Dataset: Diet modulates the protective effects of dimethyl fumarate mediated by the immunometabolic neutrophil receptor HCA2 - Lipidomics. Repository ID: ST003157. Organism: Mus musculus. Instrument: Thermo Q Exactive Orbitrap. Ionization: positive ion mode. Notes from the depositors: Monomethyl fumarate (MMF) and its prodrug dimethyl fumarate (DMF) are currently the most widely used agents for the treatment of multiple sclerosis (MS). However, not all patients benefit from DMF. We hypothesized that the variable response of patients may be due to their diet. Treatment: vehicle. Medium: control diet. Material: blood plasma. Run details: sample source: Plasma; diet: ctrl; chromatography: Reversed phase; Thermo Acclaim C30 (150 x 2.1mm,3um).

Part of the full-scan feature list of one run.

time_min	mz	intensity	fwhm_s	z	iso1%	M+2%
22.67	1004.962	1.3e6	13	1	70	28
22.67	1009.918	4.3e5	11	1	65	25
22.67	890.895	3.6e5	16	1	61	-
22.67	1003.906	2.3e5	27	1	51	-
22.67	895.851	2.0e5	13	-	-	-
22.70	1109.026	1.9e6	9	1	82	-
22.70	978.947	1.4e6	11	1	66	21
22.70	1113.982	6.5e5	9	1	78	-
22.70	983.901	4.4e5	11	1	71	-
22.70	1512.328	2.0e5	22	1	57	-
22.72	675.668	1.5e6	11	1	48	-
22.72	1030.978	9.2e5	17	1	77	-
22.72	1147.041	6.0e5	15	1	84	-
22.72	1000.967	4.7e5	13	1	68	-
22.72	316.188	4.6e5	702	1	19	-
22.72	1035.934	3.2e5	14	1	60	-
22.72	864.879	2.8e5	12	1	56	-
22.72	931.909	2.5e5	9	1	71	-
22.72	1005.921	2.5e5	14	1	71	-
22.72	1151.996	2.1e5	15	1	74	-
22.76	948.936	3.1e6	11	1	68	25
22.76	953.891	2.3e6	11	1	70	24
22.76	902.735	2.0e5	65	-	-	-
22.79	1071.010	4.3e6	11	1	76	31
22.79	1097.026	4.2e6	11	1	78	-
22.79	649.652	3.1e6	11	1	46	12
22.79	927.875	2.6e6	9	1	62	20
22.79	922.920	2.5e6	9	1	66	21
22.79	974.952	1.6e6	16	1	68	24
22.79	1101.981	1.3e6	11	1	78	-
22.79	979.907	1.1e6	16	1	68	24
22.79	677.683	5.7e5	9	1	46	-
22.79	1271.094	2.9e5	12	1	95	-
22.79	1135.038	2.5e5	12	1	79	-
22.79	1297.108	2.5e5	12	1	84	-
22.79	1245.079	2.3e5	11	1	97	-
22.81	1075.965	1.4e6	11	1	79	32
22.81	1018.978	1.3e6	11	1	71	29
22.81	1023.933	4.6e5	11	1	67	27
22.81	851.714	2.0e5	64	-	-	-
22.84	1123.041	4.1e6	12	1	80	33
22.84	1127.996	1.4e6	12	1	79	-
22.84	1173.058	4.6e5	10	1	87	-
22.84	1283.095	1.9e5	14	1	108	62
22.88	992.963	1.5e6	10	1	71	24
22.88	1044.994	1.4e6	17	1	76	-
22.88	997.918	4.6e5	12	1	70	-
22.88	1049.950	4.5e5	17	1	74	-
22.88	962.952	4.0e5	10	1	71	-
22.88	967.907	3.1e5	10	1	75	-
22.91	1111.042	2.1e6	12	1	76	32
22.91	666.621	1.6e6	8	1	49	-
22.91	1059.010	8.7e5	15	1	73	-
22.91	878.733	5.3e5	81	-	-	-
22.91	923.792	4.5e5	66	-	-	-
22.91	1399.319	3.1e5	8	1	105	61
22.91	1063.966	2.9e5	17	1	69	25
22.91	847.762	2.7e5	57	-	-	-
22.95	1085.027	2.5e6	11	1	75	29
22.95	1115.997	7.1e5	12	1	81	29
22.95	1032.994	6.6e5	14	1	72	30
22.95	1149.056	5.2e5	16	1	77	-
22.95	936.937	4.1e5	10	1	69	25
22.95	941.892	4.0e5	10	1	70	-
22.95	663.668	3.3e5	12	1	42	-
22.95	1037.950	2.3e5	14	1	83	-
22.98	1089.982	8.7e5	11	1	76	32
22.98	1137.057	5.7e5	11	1	79	-
22.98	1142.012	2.3e5	10	1	82	35
23.00	1006.978	4.1e5	13	1	65	25
23.04	928.749	2.4e5	66	-	-	-
23.04	1299.125	2.2e5	12	1	97	-
23.04	703.699	1.9e5	10	1	53	-
23.04	1175.070	1.9e5	27	1	85	-
23.07	1073.026	1.7e6	12	1	75	29
23.07	976.967	8.0e5	10	1	73	25
23.07	981.922	6.9e5	10	1	79	25
23.07	1077.982	6.2e5	14	1	79	25
23.07	1273.110	3.7e5	10	1	97	46
23.07	1278.065	2.6e5	10	1	90	44
23.09	1125.056	4.2e6	10	1	82	33
23.09	1130.012	1.6e6	10	1	77	32
23.09	1051.965	3.7e5	12	1	81	28
23.12	1099.042	4.6e6	10	1	79	32
23.12	1103.996	1.7e6	10	1	76	31
23.12	1047.010	1.1e6	12	1	71	29
23.12	950.952	8.8e5	8	1	65	21
23.12	955.906	8.3e5	10	1	74	22
23.12	677.684	7.5e5	10	1	54	12
23.12	1002.984	3.1e5	18	1	72	30
23.12	1007.938	2.0e5	18	1	74	30
23.15	1151.072	1.0e6	9	1	82	-
23.15	1156.028	4.0e5	10	1	77	-
23.17	1020.994	8.0e5	11	1	68	28
23.17	1025.949	2.9e5	11	1	78	29
23.24	1087.042	8.7e5	12	1	78	29
23.24	1091.997	3.5e5	12	1	77	27
23.26	1113.057	1.1e6	13	1	80	36
23.26	1061.026	6.2e5	11	1	75	29
23.26	1139.073	5.6e5	12	1	86	38
